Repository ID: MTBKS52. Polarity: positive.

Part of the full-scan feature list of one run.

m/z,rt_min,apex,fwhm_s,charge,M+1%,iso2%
424.362,13.18,8.3e0,3,-,-,-
101.510,13.19,1.4e1,7,-,-,-
130.973,13.19,1.1e1,4,-,-,-
138.979,13.20,1.2e1,5,-,-,-
112.967,13.20,8.1e0,4,-,-,-
128.957,13.21,1.8e1,9,-,-,-
184.992,13.22,5.5e1,6,-,-,-
145.955,13.23,2.2e1,14,-,-,-
417.245,13.24,2.7e1,6,-,-,-
115.968,13.26,3.6e1,10,-,-,-
182.973,13.26,3.4e1,4,-,-,-
241.892,13.26,3.1e1,5,-,-,-
143.964,13.27,5.4e1,12,-,-,-
156.992,13.27,9.8e0,6,-,-,-
186.976,13.29,3.3e1,7,-,-,-
158.967,13.29,2.4e1,4,-,-,-
493.184,13.29,1.0e1,6,-,-,-
140.995,13.31,3.6e1,5,-,-,-
113.970,13.31,2.8e1,8,-,-,-
142.995,13.31,1.8e1,3,-,-,-
182.186,13.32,1.0e1,6,-,-,-
243.891,13.33,3.3e1,13,-,-,-
526.439,13.33,1.8e1,3,-,-,-
137.970,13.33,1.3e1,17,-,-,-
141.985,13.34,4.5e1,3,-,-,-
114.971,13.34,9.1e0,4,-,-,-
100.015,13.35,2.1e1,6,-,-,-
101.010,13.35,1.0e1,11,-,-,-
141.958,13.36,3.9e1,4,-,-,-
128.955,13.36,1.7e1,6,-,-,-
435.255,13.36,1.5e1,4,-,-,-
245.886,13.37,1.6e1,6,-,-,-
126.969,13.37,7.1e0,7,-,-,-
154.967,13.38,1.4e1,5,-,-,-
114.014,13.39,1.2e1,4,-,-,-
418.256,13.39,1.0e1,5,-,-,-
112.520,13.41,3.6e1,33,-,-,-
241.889,13.41,2.8e1,5,-,-,-
186.978,13.42,3.2e1,8,-,-,-
143.962,13.43,5.5e1,9,-,-,-
115.967,13.43,3.1e1,11,-,-,-
145.956,13.43,2.1e1,4,-,-,-
159.974,13.43,1.0e1,6,-,-,-
443.344,13.44,1.8e1,5,-,-,-
101.510,13.48,1.9e1,15,-,-,-
112.967,13.48,1.0e1,4,-,-,-
424.373,13.48,8.1e0,4,-,-,-
245.884,13.49,2.4e1,6,-,-,-
113.017,13.50,3.5e1,56,-,-,-
145.960,13.50,2.1e1,6,-,-,-
101.011,13.50,9.1e0,12,-,-,-
114.019,13.50,7.6e0,5,-,-,-
241.889,13.51,3.0e1,5,1,20,-
223.998,13.51,1.9e1,5,-,-,-
144.992,13.53,1.3e1,6,-,-,-
128.952,13.53,1.0e1,5,-,-,-
178.988,13.53,7.1e0,4,-,-,-
184.989,13.54,6.1e1,7,-,-,-
125.974,13.54,1.3e1,8,-,-,-
141.000,13.55,3.8e1,6,-,-,-
245.889,13.55,1.6e1,4,-,-,-
417.254,13.55,1.6e1,5,-,-,-
186.984,13.56,3.2e1,5,-,-,-
101.071,13.56,1.9e1,5,-,-,-
117.966,13.56,1.5e1,10,-,-,-
153.965,13.56,1.1e1,2,-,-,-
182.969,13.56,3.8e1,8,-,-,-
165.992,13.56,1.8e1,4,-,-,-
101.076,13.57,1.6e1,5,-,-,-
578.222,13.57,1.4e1,4,-,-,-
702.574,13.57,9.1e0,2,-,-,-
141.988,13.58,4.1e1,13,-,-,-
639.146,13.58,1.8e1,2,-,-,-
641.120,13.60,1.4e1,3,-,-,-
100.957,13.60,8.1e0,4,-,-,-
466.274,13.61,4.6e1,4,-,-,-
313.275,13.61,2.1e1,6,-,-,-
165.987,13.61,1.6e1,5,-,-,-
965.547,13.61,3.1e1,3,-,-,-
271.096,13.62,2.8e1,4,-,-,-
141.956,13.62,2.5e1,4,-,-,-
128.955,13.62,8.1e0,5,-,-,-
100.014,13.64,2.3e1,22,-,-,-
114.015,13.64,1.0e1,4,-,-,-
142.996,13.65,1.6e1,2,-,-,-
243.892,13.66,4.2e1,3,-,-,-
111.120,13.66,8.1e0,6,-,-,-
922.693,13.66,7.1e0,4,-,-,-
448.261,13.67,3.9e1,5,-,-,-
537.205,13.67,3.5e1,7,-,-,-
473.279,13.67,1.8e1,2,-,-,-
467.280,13.67,9.5e0,6,-,-,-
271.101,13.67,3.2e1,4,-,-,-
112.517,13.67,3.0e1,4,-,-,-
304.978,13.67,2.3e1,5,-,-,-
542.187,13.67,1.7e1,4,-,-,-
291.607,13.67,1.5e1,4,-,-,-
269.100,13.67,8.1e0,5,-,-,-
128.950,13.67,7.1e0,3,-,-,-
965.560,13.68,4.6e1,6,-,-,-
186.984,13.68,2.9e1,4,-,-,-
145.963,13.68,2.2e1,5,-,-,-
117.963,13.68,1.8e1,4,-,-,-
685.144,13.68,1.7e1,6,-,-,-
566.594,13.69,9.1e0,4,-,-,-
290.613,13.70,3.8e1,7,-,-,-
115.970,13.70,2.9e1,6,-,-,-
711.210,13.70,1.3e1,7,-,-,-
506.267,13.71,2.8e1,3,-,-,-
536.193,13.71,2.1e1,4,-,-,-
243.888,13.72,4.7e1,6,-,-,-
337.281,13.72,3.4e1,4,-,-,-
110.023,13.72,2.7e1,8,-,-,-
685.128,13.72,1.6e1,6,-,-,-
790.604,13.72,1.5e1,6,-,-,-
491.195,13.72,9.1e0,6,-,-,-
100.011,13.73,1.5e1,6,-,-,-
570.469,13.73,1.3e1,7,-,-,-
270.606,13.73,1.2e1,2,-,-,-
137.970,13.74,1.5e1,4,-,-,-
115.968,13.76,3.6e1,28,-,-,-
101.965,13.76,7.1e0,4,-,-,-
145.959,13.78,2.5e1,12,-,-,-
158.968,13.78,2.2e1,9,-,-,-
154.979,13.78,2.1e1,4,-,-,-
146.980,13.79,1.1e1,6,-,-,-
186.985,13.80,3.2e1,6,-,-,-
140.999,13.81,4.5e1,11,-,-,-
101.074,13.81,2.0e1,9,-,-,-
182.196,13.81,1.1e1,3,-,-,-
408.373,13.82,8.1e0,7,-,-,-
417.242,13.83,1.4e1,17,-,-,-
128.955,13.83,7.3e0,7,-,-,-
284.918,13.84,2.0e1,10,-,-,-
378.355,13.84,9.1e0,4,-,-,-
438.380,13.85,8.5e0,7,-,-,-
110.018,13.86,2.8e1,6,-,-,-
101.068,13.86,1.4e1,7,-,-,-
256.921,13.86,1.2e1,5,-,-,-
658.533,13.89,1.4e1,3,-,-,-
263.237,13.89,8.1e0,5,-,-,-
138.978,13.89,1.4e1,7,-,-,-
154.970,13.89,1.2e1,5,-,-,-
111.976,13.89,1.0e1,5,-,-,-
113.966,13.90,2.4e1,5,-,-,-
112.972,13.91,8.1e0,4,-,-,-
703.558,13.91,8.1e0,4,-,-,-
101.507,13.92,1.5e1,6,-,-,-
137.966,13.92,1.1e1,7,-,-,-
476.414,13.92,8.1e0,3,-,-,-
103.958,13.93,8.1e0,2,-,-,-
195.992,13.93,7.6e0,4,-,-,-
186.983,13.94,4.5e1,4,-,-,-
243.889,13.94,5.1e1,5,-,-,-
110.020,13.95,3.3e1,11,-,-,-
102.512,13.95,7.1e0,5,-,-,-
158.964,13.96,2.7e1,3,-,-,-
245.886,13.96,2.7e1,18,-,-,-
161.970,13.96,1.0e1,5,-,-,-
538.560,13.97,7.1e0,4,-,-,-
284.919,13.99,2.2e1,5,-,-,-
101.073,13.99,2.1e1,5,-,-,-
100.014,13.99,2.1e1,14,-,-,-
452.420,14.00,1.6e1,7,-,-,-
101.512,14.00,1.5e1,6,-,-,-
114.017,14.00,1.1e1,10,-,-,-
142.991,14.01,2.2e1,9,-,-,-
138.982,14.01,1.2e1,3,-,-,-
100.961,14.01,1.0e1,7,-,-,-
293.894,14.01,8.1e0,5,-,-,-
186.984,14.03,3.8e1,6,-,-,-
526.441,14.03,1.3e1,5,-,-,-
638.682,14.03,9.1e0,4,-,-,-
146.978,14.03,9.1e0,3,-,-,-
790.604,14.04,1.4e1,10,-,-,-
125.967,14.04,8.6e0,4,-,-,-
158.971,14.05,2.6e1,6,-,-,-
538.544,14.05,7.1e0,4,-,-,-
570.463,14.05,1.6e1,5,-,-,-
540.467,14.05,1.0e1,5,-,-,-
182.971,14.06,3.6e1,20,-,-,-
158.965,14.06,2.0e1,6,-,-,-
751.526,14.06,1.0e1,7,-,-,-
337.281,14.07,2.0e1,7,-,-,-
115.966,14.08,2.9e1,5,-,-,-
110.023,14.08,2.8e1,7,-,-,-
337.289,14.08,1.9e1,10,-,-,-
452.436,14.08,1.6e1,6,-,-,-
101.012,14.08,1.4e1,5,-,-,-
145.959,14.10,3.0e1,20,-,-,-
443.339,14.10,1.2e1,5,-,-,-
183.967,14.10,9.1e0,4,-,-,-
480.459,14.11,1.1e1,3,-,-,-
138.976,14.11,1.5e1,6,-,-,-
256.917,14.11,1.5e1,5,-,-,-
284.917,14.13,2.3e1,4,-,-,-
592.573,14.13,1.3e1,5,-,-,-
715.212,14.13,8.1e0,4,-,-,-
335.159,14.14,2.9e1,5,-,-,-
100.959,14.14,1.1e1,3,-,-,-
